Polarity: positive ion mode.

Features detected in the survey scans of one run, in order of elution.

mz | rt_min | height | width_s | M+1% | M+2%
102.094 | 1.78 | 1.2e1 | 2 | - | -
183.084 | 1.79 | 1.2e1 | 2 | - | -
385.090 | 1.80 | 4.0e1 | 4 | - | -
158.967 | 1.80 | 3.4e1 | 8 | - | -
697.094 | 1.80 | 2.8e1 | 5 | - | -
516.127 | 1.80 | 1.9e1 | 4 | - | -
130.973 | 1.80 | 1.8e1 | 13 | - | -
323.595 | 1.80 | 1.5e1 | 4 | - | -
645.165 | 1.81 | 3.9e1 | 4 | 22 | -
696.083 | 1.81 | 3.9e1 | 4 | - | -
313.574 | 1.82 | 1.7e1 | 3 | - | -
205.126 | 1.84 | 2.7e1 | 3 | - | -
113.969 | 1.85 | 3.5e1 | 11 | - | -
213.987 | 1.87 | 3.7e1 | 5 | - | -
119.054 | 1.87 | 3.4e1 | 6 | - | -
616.182 | 1.87 | 1.8e1 | 5 | - | -
667.092 | 1.88 | 3.0e1 | 3 | - | -
189.962 | 1.88 | 2.8e1 | 5 | - | -
221.091 | 1.88 | 2.2e1 | 3 | - | -
319.983 | 1.88 | 1.2e1 | 3 | - | -
219.139 | 1.89 | 5.6e1 | 4 | - | -
247.135 | 1.89 | 2.6e1 | 4 | - | -
290.131 | 1.89 | 1.5e1 | 3 | - | -
104.106 | 1.89 | 1.2e1 | 7 | - | -
233.153 | 1.91 | 3.2e1 | 5 | - | -
142.053 | 1.91 | 1.3e1 | 6 | - | -
170.049 | 1.93 | 4.7e1 | 5 | - | -
133.110 | 1.94 | 5.5e1 | 4 | - | -
462.259 | 1.95 | 4.4e1 | 3 | - | -
643.182 | 1.95 | 1.1e1 | 7 | - | -
349.077 | 1.96 | 3.9e1 | 5 | 29 | -
128.955 | 1.96 | 2.3e1 | 14 | - | -
237.099 | 1.96 | 1.1e1 | 4 | - | -
247.130 | 1.97 | 3.2e1 | 5 | - | -
308.088 | 2.00 | 1.1e1 | 4 | - | -
158.007 | 2.00 | 1.1e1 | 5 | - | -
233.155 | 2.01 | 5.0e1 | 3 | - | -
307.082 | 2.01 | 2.7e1 | 3 | - | -
116.073 | 2.02 | 3.5e1 | 5 | - | -
258.155 | 2.03 | 4.3e1 | 5 | - | -
385.261 | 2.03 | 2.2e1 | 3 | - | -
153.065 | 2.04 | 1.8e1 | 4 | - | -
193.131 | 2.04 | 1.8e1 | 6 | - | -
184.068 | 2.12 | 1.3e1 | 5 | - | -
130.967 | 2.13 | 2.3e1 | 9 | - | -
128.955 | 2.13 | 2.2e1 | 8 | - | -
123.044 | 2.13 | 9.4e0 | 6 | - | -
113.965 | 2.15 | 3.8e1 | 9 | - | -
422.116 | 2.15 | 3.0e1 | 3 | - | -
155.003 | 2.15 | 2.0e1 | 11 | - | -
230.165 | 2.15 | 1.8e1 | 5 | - | -
333.186 | 2.15 | 1.4e1 | 6 | - | -
129.111 | 2.15 | 1.2e1 | 2 | - | -
130.053 | 2.15 | 1.0e1 | 4 | - | -
158.965 | 2.16 | 4.8e1 | 26 | - | -
100.509 | 2.16 | 9.1e0 | 6 | - | -
478.121 | 2.17 | 3.6e1 | 5 | - | -
481.106 | 2.19 | 3.9e1 | 4 | - | -
568.142 | 2.20 | 5.5e1 | 4 | - | -
128.951 | 2.20 | 1.8e1 | 4 | - | -
111.021 | 2.20 | 1.7e1 | 4 | - | -
150.062 | 2.22 | 1.8e1 | 3 | - | -
130.969 | 2.23 | 2.2e1 | 4 | - | -
114.971 | 2.23 | 1.2e1 | 7 | - | -
306.044 | 2.25 | 1.4e1 | 3 | - | -
160.082 | 2.26 | 4.2e1 | 4 | - | -
132.099 | 2.27 | 1.0e1 | 4 | - | -
239.109 | 2.27 | 3.2e1 | 2 | - | -
209.048 | 2.27 | 2.0e1 | 4 | - | -
143.964 | 2.27 | 1.3e1 | 5 | - | -
303.154 | 2.28 | 2.4e1 | 4 | - | -
347.196 | 2.28 | 2.2e1 | 6 | - | -
141.058 | 2.29 | 1.9e1 | 5 | - | -
158.006 | 2.30 | 1.7e1 | 8 | - | -
388.229 | 2.32 | 3.8e1 | 4 | - | -
142.969 | 2.33 | 1.1e1 | 4 | - | -
186.964 | 2.34 | 1.3e1 | 7 | - | -
215.145 | 2.36 | 3.3e1 | 5 | - | -
216.145 | 2.37 | 1.0e1 | 5 | - | -
130.968 | 2.40 | 3.2e1 | 16 | - | -
102.092 | 2.40 | 1.9e1 | 15 | - | -
535.135 | 2.41 | 2.7e1 | 3 | - | -
321.100 | 2.42 | 3.6e1 | 2 | - | -
111.025 | 2.42 | 1.2e1 | 9 | - | -
215.140 | 2.43 | 2.7e1 | 6 | - | -
389.211 | 2.44 | 2.8e1 | 4 | - | -
375.201 | 2.44 | 2.0e1 | 4 | - | -
114.975 | 2.45 | 1.8e1 | 9 | - | -
113.968 | 2.46 | 4.8e1 | 35 | - | -
145.933 | 2.46 | 1.1e1 | 4 | - | -
182.983 | 2.48 | 1.1e1 | 5 | - | -
286.183 | 2.49 | 2.8e1 | 3 | - | -
320.181 | 2.50 | 1.9e1 | 2 | - | -
180.091 | 2.52 | 1.9e1 | 4 | - | -
338.113 | 2.54 | 2.7e1 | 5 | - | -
149.064 | 2.55 | 5.4e1 | 3 | - | -
534.226 | 2.55 | 3.2e1 | 3 | - | -
746.393 | 2.56 | 1.3e1 | 6 | - | -
137.063 | 2.57 | 2.8e1 | 4 | - | -
348.187 | 2.57 | 2.4e1 | 4 | - | -
155.003 | 2.58 | 2.6e1 | 16 | - | -
432.244 | 2.58 | 1.1e1 | 5 | - | -
311.133 | 2.59 | 4.6e1 | 3 | - | -
373.193 | 2.59 | 9.7e0 | 5 | - | -
434.171 | 2.60 | 5.4e1 | 6 | - | -
130.970 | 2.60 | 3.0e1 | 6 | - | -
111.023 | 2.60 | 1.4e1 | 12 | - | -
368.104 | 2.61 | 5.4e1 | 3 | - | -
370.009 | 2.63 | 3.0e1 | 4 | - | -
382.176 | 2.65 | 3.1e1 | 3 | - | -
249.130 | 2.66 | 5.0e1 | 3 | - | -
274.181 | 2.66 | 2.1e1 | 4 | - | -
331.201 | 2.66 | 1.1e1 | 3 | - | -
171.068 | 2.67 | 2.3e1 | 4 | - | -
102.092 | 2.67 | 2.0e1 | 6 | - | -
422.168 | 2.71 | 4.2e1 | 6 | - | -
132.106 | 2.71 | 2.0e1 | 3 | - | -
281.154 | 2.74 | 5.0e1 | 4 | - | -
128.952 | 2.76 | 2.4e1 | 6 | - | -
274.181 | 2.77 | 2.7e1 | 3 | - | -
130.970 | 2.77 | 2.6e1 | 8 | - | -
157.138 | 2.77 | 1.8e1 | 3 | - | -
158.088 | 2.77 | 1.7e1 | 7 | - | -
185.134 | 2.77 | 1.3e1 | 4 | - | -
159.032 | 2.77 | 3.4e1 | 3 | - | -
322.219 | 2.77 | 2.7e1 | 4 | - | -
111.020 | 2.77 | 2.0e1 | 4 | - | -
422.168 | 2.79 | 1.9e1 | 5 | - | -
120.085 | 2.79 | 1.6e1 | 6 | - | -
128.956 | 2.82 | 3.0e1 | 70 | - | -
346.205 | 2.82 | 2.3e1 | 3 | - | -
111.988 | 2.83 | 1.0e1 | 3 | - | -
204.144 | 2.84 | 2.6e1 | 3 | - | -
112.965 | 2.84 | 1.4e1 | 6 | - | -
215.144 | 2.84 | 1.1e1 | 3 | - | -
132.104 | 2.85 | 3.8e1 | 3 | - | -
189.127 | 2.87 | 4.8e1 | 2 | - | -
102.096 | 2.88 | 2.2e1 | 21 | - | -
186.963 | 2.88 | 1.8e1 | 3 | - | -
130.972 | 2.89 | 3.0e1 | 17 | - | -
128.959 | 2.89 | 2.8e1 | 4 | - | -
155.003 | 2.91 | 2.4e1 | 11 | - | -
357.209 | 2.91 | 1.1e1 | 3 | - | -
213.161 | 2.91 | 9.7e0 | 5 | - | -
342.217 | 2.92 | 4.4e1 | 3 | - | -
470.149 | 2.92 | 2.2e1 | 3 | - | -
135.107 | 2.93 | 3.4e1 | 4 | - | -
229.155 | 2.93 | 3.8e1 | 4 | - | -
388.223 | 2.94 | 3.0e1 | 3 | - | -
302.222 | 2.94 | 1.5e1 | 3 | - | -
189.062 | 2.97 | 1.4e1 | 3 | - | -
186.967 | 3.01 | 2.0e1 | 8 | - | -
111.977 | 3.01 | 1.4e1 | 3 | - | -
239.156 | 3.03 | 3.5e1 | 3 | - | -
155.008 | 3.03 | 2.2e1 | 8 | - | -
158.007 | 3.05 | 2.2e1 | 5 | - | -
604.291 | 3.08 | 1.8e1 | 3 | - | -
361.216 | 3.09 | 1.2e1 | 4 | - | -
331.196 | 3.10 | 1.1e1 | 4 | - | -
186.963 | 3.10 | 1.9e1 | 6 | - | -
230.158 | 3.10 | 1.2e1 | 7 | - | -
185.989 | 3.10 | 1.1e1 | 5 | - | -
446.268 | 3.10 | 1.0e1 | 3 | - | -
516.229 | 3.11 | 1.4e1 | 3 | - | -
111.979 | 3.11 | 1.2e1 | 5 | - | -
116.072 | 3.12 | 1.4e1 | 4 | - | -
294.152 | 3.13 | 1.8e1 | 4 | - | -
157.088 | 3.13 | 1.0e1 | 4 | - | -
155.003 | 3.15 | 2.6e1 | 6 | - | -
115.968 | 3.15 | 1.3e1 | 3 | - | -
114.970 | 3.15 | 1.2e1 | 5 | - | -
158.005 | 3.17 | 1.4e1 | 3 | - | -
321.160 | 3.19 | 3.7e1 | 4 | - | -
116.070 | 3.21 | 1.1e1 | 4 | - | -
207.071 | 3.22 | 3.4e1 | 2 | - | -
308.175 | 3.22 | 2.6e1 | 4 | - | -
115.972 | 3.25 | 1.0e1 | 6 | - | -
186.956 | 3.26 | 1.8e1 | 5 | - | -
201.017 | 3.26 | 1.0e1 | 6 | - | -
155.005 | 3.28 | 2.0e1 | 2 | - | -
494.170 | 3.29 | 2.8e1 | 2 | - | -
277.124 | 3.30 | 6.2e1 | 3 | - | -
374.241 | 3.30 | 3.2e1 | 3 | - | -
158.010 | 3.30 | 1.8e1 | 5 | - | -
420.146 | 3.31 | 2.8e1 | 5 | - | -
419.126 | 3.32 | 3.1e1 | 2 | - | -
158.007 | 3.33 | 2.3e1 | 6 | - | -
110.022 | 3.34 | 1.0e1 | 7 | - | -
130.014 | 3.34 | 9.3e0 | 5 | - | -
459.191 | 3.36 | 3.1e1 | 3 | - | -
345.228 | 3.36 | 1.6e1 | 4 | - | -
552.260 | 3.39 | 3.9e1 | 3 | - | -
568.120 | 3.40 | 1.8e1 | 3 | - | -
113.967 | 3.41 | 6.0e1 | 73 | - | -
341.135 | 3.41 | 1.9e1 | 5 | - | -
128.953 | 3.42 | 3.1e1 | 4 | - | -
147.047 | 3.42 | 2.5e1 | 5 | - | -
130.009 | 3.42 | 1.0e1 | 7 | - | -
303.149 | 3.43 | 2.4e1 | 3 | - | -
307.185 | 3.46 | 2.2e1 | 4 | - | -
360.219 | 3.46 | 1.6e1 | 3 | - | -
100.509 | 3.47 | 1.1e1 | 5 | - | -
179.077 | 3.47 | 9.6e0 | 3 | - | -
102.094 | 3.48 | 2.1e1 | 19 | - | -
115.965 | 3.48 | 1.1e1 | 8 | - | -
111.021 | 3.49 | 2.5e1 | 21 | - | -
145.936 | 3.50 | 1.2e1 | 4 | - | -
111.985 | 3.50 | 1.1e1 | 10 | - | -
116.069 | 3.51 | 1.2e1 | 4 | - | -
417.238 | 3.53 | 2.0e1 | 5 | - | -
457.121 | 3.54 | 4.4e1 | 5 | - | -
127.080 | 3.54 | 3.4e1 | 2 | - | -
236.100 | 3.54 | 2.2e1 | 2 | - | -
263.144 | 3.54 | 1.7e1 | 3 | - | -
117.093 | 3.55 | 4.0e1 | 4 | - | -
158.007 | 3.57 | 1.6e1 | 3 | - | -
245.190 | 3.58 | 3.7e1 | 3 | - | -
130.969 | 3.58 | 3.2e1 | 19 | - | -
201.010 | 3.58 | 1.5e1 | 6 | - | -
296.145 | 3.58 | 1.0e1 | 3 | - | -
608.113 | 3.59 | 5.9e1 | 3 | - | -
694.098 | 3.59 | 3.7e1 | 3 | - | -
579.144 | 3.60 | 6.1e1 | 3 | - | -
1214.211 | 3.60 | 3.5e1 | 3 | - | -
608.627 | 3.60 | 2.7e1 | 3 | - | -
437.191 | 3.60 | 1.9e1 | 3 | - | -
604.158 | 3.60 | 1.4e1 | 3 | - | -
130.160 | 3.62 | 3.0e1 | 5 | - | -
439.204 | 3.63 | 3.2e1 | 6 | - | -
155.006 | 3.64 | 2.5e1 | 15 | - | -
382.257 | 3.64 | 2.4e1 | 3 | - | -
158.011 | 3.64 | 1.5e1 | 5 | - | -
110.020 | 3.64 | 1.4e1 | 3 | - | -
293.118 | 3.66 | 2.6e1 | 5 | - | -
728.211 | 3.66 | 1.3e1 | 4 | - | -
147.049 | 3.69 | 4.5e1 | 2 | - | -
263.145 | 3.69 | 3.5e1 | 5 | - | -
616.267 | 3.70 | 2.1e1 | 4 | - | -
110.025 | 3.70 | 1.2e1 | 6 | - | -
743.207 | 3.71 | 5.5e1 | 6 | - | -
255.128 | 3.71 | 2.8e1 | 3 | - | -
621.207 | 3.71 | 1.2e1 | 4 | - | -
158.965 | 3.72 | 6.2e1 | 89 | - | -
185.990 | 3.72 | 1.1e1 | 5 | - | -
420.255 | 3.73 | 3.0e1 | 3 | - | -
409.193 | 3.75 | 2.5e1 | 3 | - | -
115.966 | 3.75 | 1.1e1 | 7 | - | -
603.136 | 3.78 | 5.8e1 | 5 | 33 | -
201.015 | 3.78 | 1.2e1 | 5 | - | -
608.610 | 3.79 | 5.1e1 | 4 | - | -
635.069 | 3.79 | 4.1e1 | 3 | - | -
688.359 | 3.79 | 2.6e1 | 3 | - | -
680.079 | 3.80 | 4.6e1 | 4 | - | -
1193.299 | 3.80 | 3.5e1 | 2 | - | -
332.227 | 3.80 | 1.8e1 | 4 | - | -
1185.283 | 3.80 | 1.4e1 | 4 | - | -
410.190 | 3.80 | 1.2e1 | 5 | - | -
600.643 | 3.80 | 1.1e1 | 3 | - | -
597.153 | 3.81 | 6.0e1 | 7 | - | -
1216.227 | 3.81 | 5.3e1 | 4 | - | -
598.165 | 3.81 | 2.5e1 | 3 | - | -
318.043 | 3.81 | 2.0e1 | 7 | - | -
599.132 | 3.81 | 1.9e1 | 4 | - | -
676.097 | 3.81 | 1.4e1 | 3 | - | -
681.081 | 3.81 | 4.9e1 | 5 | - | -
634.077 | 3.81 | 4.5e1 | 3 | - | -
724.062 | 3.81 | 2.1e1 | 4 | - | -
177.062 | 3.82 | 1.3e1 | 5 | - | -
678.100 | 3.82 | 1.0e1 | 6 | - | -
727.218 | 3.84 | 4.5e1 | 3 | - | -
635.076 | 3.85 | 4.3e1 | 3 | 40 | -
130.968 | 3.85 | 2.7e1 | 5 | - | -
339.554 | 3.85 | 1.9e1 | 4 | - | -
609.111 | 3.86 | 2.7e1 | 3 | - | -
603.147 | 3.86 | 5.2e1 | 7 | - | -
582.862 | 3.86 | 4.0e1 | 3 | - | -
619.107 | 3.86 | 2.7e1 | 7 | - | -
596.145 | 3.86 | 1.6e1 | 4 | - | -
600.116 | 3.87 | 3.7e1 | 3 | - | -
341.146 | 3.88 | 4.6e1 | 3 | - | -
1129.308 | 3.88 | 3.5e1 | 3 | - | -
601.111 | 3.88 | 1.3e1 | 4 | - | -
587.136 | 3.90 | 2.9e1 | 4 | - | -
723.089 | 3.91 | 6.0e1 | 2 | - | -
1245.257 | 3.92 | 2.3e1 | 2 | - | -
102.093 | 3.92 | 2.1e1 | 15 | - | -
613.602 | 3.92 | 4.6e1 | 4 | - | -
627.163 | 3.92 | 3.0e1 | 3 | - | -
635.281 | 3.92 | 1.1e1 | 5 | - | -
1276.236 | 3.93 | 5.0e1 | 3 | - | -
633.141 | 3.93 | 4.6e1 | 3 | - | -
450.122 | 3.93 | 3.2e1 | 3 | - | -
710.095 | 3.93 | 1.1e1 | 3 | - | -
158.005 | 3.94 | 1.9e1 | 4 | - | -
787.224 | 3.95 | 3.6e1 | 2 | - | -
757.216 | 3.96 | 3.1e1 | 4 | - | -
640.786 | 3.97 | 4.0e1 | 2 | - | -
130.971 | 3.97 | 2.6e1 | 9 | - | -
201.014 | 3.98 | 1.1e1 | 8 | - | -
635.294 | 3.99 | 1.8e1 | 3 | - | -
338.071 | 3.99 | 1.6e1 | 3 | - | -
632.318 | 3.99 | 1.3e1 | 3 | - | -
113.966 | 4.00 | 5.7e1 | 12 | - | -
337.059 | 4.00 | 5.6e1 | 5 | - | -
227.099 | 4.00 | 1.8e1 | 2 | - | -
337.063 | 4.01 | 5.5e1 | 5 | - | -
612.181 | 4.01 | 5.3e1 | 2 | - | -
574.288 | 4.01 | 1.0e1 | 6 | - | -
158.008 | 4.02 | 1.7e1 | 4 | - | -
644.295 | 4.02 | 1.6e1 | 3 | - | -
661.320 | 4.03 | 2.5e1 | 3 | - | -
102.095 | 4.03 | 1.8e1 | 4 | - | -
403.255 | 4.03 | 2.1e1 | 3 | - | -
310.040 | 4.05 | 1.8e1 | 5 | - | -
587.136 | 4.06 | 5.7e1 | 4 | - | -
1746.376 | 4.06 | 4.7e1 | 3 | - | -
445.121 | 4.06 | 3.3e1 | 4 | - | -
958.144 | 4.08 | 3.8e1 | 4 | - | -
293.073 | 4.08 | 3.1e1 | 3 | - | -
733.068 | 4.08 | 2.4e1 | 2 | - | -
640.273 | 4.10 | 1.9e1 | 3 | - | -
431.104 | 4.12 | 4.8e1 | 2 | - | -
589.284 | 4.14 | 3.6e1 | 3 | - | -
141.056 | 4.14 | 1.6e1 | 4 | - | -
619.076 | 4.15 | 4.4e1 | 5 | - | -
603.119 | 4.15 | 2.8e1 | 5 | - | -
155.005 | 4.15 | 2.5e1 | 10 | - | -
956.137 | 4.15 | 2.3e1 | 4 | - | -
592.120 | 4.16 | 5.3e1 | 3 | - | -
566.373 | 4.16 | 3.4e1 | 3 | - | -
592.612 | 4.16 | 2.7e1 | 3 | - | -
1185.209 | 4.16 | 2.6e1 | 3 | - | -
1129.315 | 4.17 | 6.0e1 | 3 | - | -
587.144 | 4.17 | 5.5e1 | 4 | - | -
581.145 | 4.17 | 2.5e1 | 5 | - | -
331.563 | 4.17 | 1.6e1 | 5 | - | -
311.046 | 4.17 | 1.4e1 | 3 | - | -
618.563 | 4.17 | 1.0e1 | 4 | - | -
100.508 | 4.17 | 1.0e1 | 3 | - | -
159.106 | 4.19 | 4.8e1 | 6 | - | -
612.165 | 4.19 | 2.4e1 | 4 | - | -
484.224 | 4.20 | 9.8e0 | 4 | - | -
373.254 | 4.21 | 2.0e1 | 4 | - | -
757.219 | 4.22 | 2.5e1 | 4 | 48 | -
611.167 | 4.24 | 5.6e1 | 6 | - | -
111.021 | 4.24 | 2.7e1 | 13 | - | -
612.280 | 4.24 | 1.1e1 | 3 | - | -
110.017 | 4.24 | 1.0e1 | 3 | - | -
112.016 | 4.26 | 1.2e1 | 4 | - | -
594.156 | 4.29 | 3.7e1 | 3 | - | -
1060.506 | 4.29 | 2.4e1 | 2 | - | -
536.232 | 4.30 | 5.7e1 | 3 | 29 | -
518.228 | 4.30 | 2.0e1 | 3 | - | -
738.078 | 4.30 | 1.3e1 | 3 | - | -
186.960 | 4.31 | 2.2e1 | 14 | - | -
185.987 | 4.31 | 1.3e1 | 8 | - | -
115.968 | 4.33 | 1.1e1 | 7 | - | -
154.999 | 4.34 | 2.7e1 | 10 | - | -
102.094 | 4.34 | 2.0e1 | 6 | - | -
158.006 | 4.35 | 1.9e1 | 11 | - | -
581.161 | 4.36 | 1.1e1 | 5 | - | -
799.448 | 4.36 | 9.6e0 | 5 | - | -
612.173 | 4.37 | 2.0e1 | 4 | - | -
100.510 | 4.37 | 1.3e1 | 10 | - | -
110.021 | 4.37 | 1.2e1 | 4 | - | -
536.234 | 4.38 | 5.5e1 | 2 | - | -
518.217 | 4.38 | 4.1e1 | 4 | - | -
147.045 | 4.38 | 1.5e1 | 3 | - | -
105.036 | 4.39 | 4.0e1 | 4 | - | -
202.089 | 4.39 | 2.2e1 | 3 | - | -
202.095 | 4.40 | 1.9e1 | 5 | - | -
841.152 | 4.41 | 4.8e1 | 4 | - | -
771.208 | 4.41 | 3.9e1 | 5 | - | -
665.078 | 4.41 | 2.0e1 | 5 | - | -
177.061 | 4.41 | 1.4e1 | 4 | - | -
373.254 | 4.41 | 4.1e1 | 5 | - | -
1464.302 | 4.41 | 3.9e1 | 3 | 100 | -
1303.264 | 4.41 | 3.3e1 | 3 | - | -
623.134 | 4.42 | 4.9e1 | 3 | - | -
373.248 | 4.42 | 3.5e1 | 3 | - | -
235.183 | 4.42 | 3.0e1 | 5 | - | -
842.131 | 4.42 | 2.6e1 | 4 | 68 | -
801.205 | 4.43 | 3.4e1 | 4 | - | -
624.158 | 4.43 | 2.8e1 | 4 | - | -
201.015 | 4.44 | 1.5e1 | 6 | - | -
341.063 | 4.44 | 1.1e1 | 2 | - | -
578.172 | 4.45 | 1.1e1 | 10 | - | -
804.434 | 4.46 | 2.6e1 | 3 | - | -
339.076 | 4.46 | 2.1e1 | 3 | - | -
102.018 | 4.46 | 1.0e1 | 3 | - | -
579.172 | 4.46 | 3.3e1 | 5 | - | -
111.021 | 4.46 | 3.3e1 | 8 | - | -
736.746 | 4.48 | 5.4e1 | 4 | 102 | -
130.970 | 4.48 | 2.7e1 | 14 | - | -
185.986 | 4.48 | 1.3e1 | 3 | - | -
110.020 | 4.48 | 1.1e1 | 3 | - | -
577.161 | 4.49 | 3.3e1 | 4 | - | -
536.228 | 4.50 | 5.9e1 | 4 | - | -
158.965 | 4.51 | 6.0e1 | 16 | - | -
113.966 | 4.51 | 5.8e1 | 41 | - | -
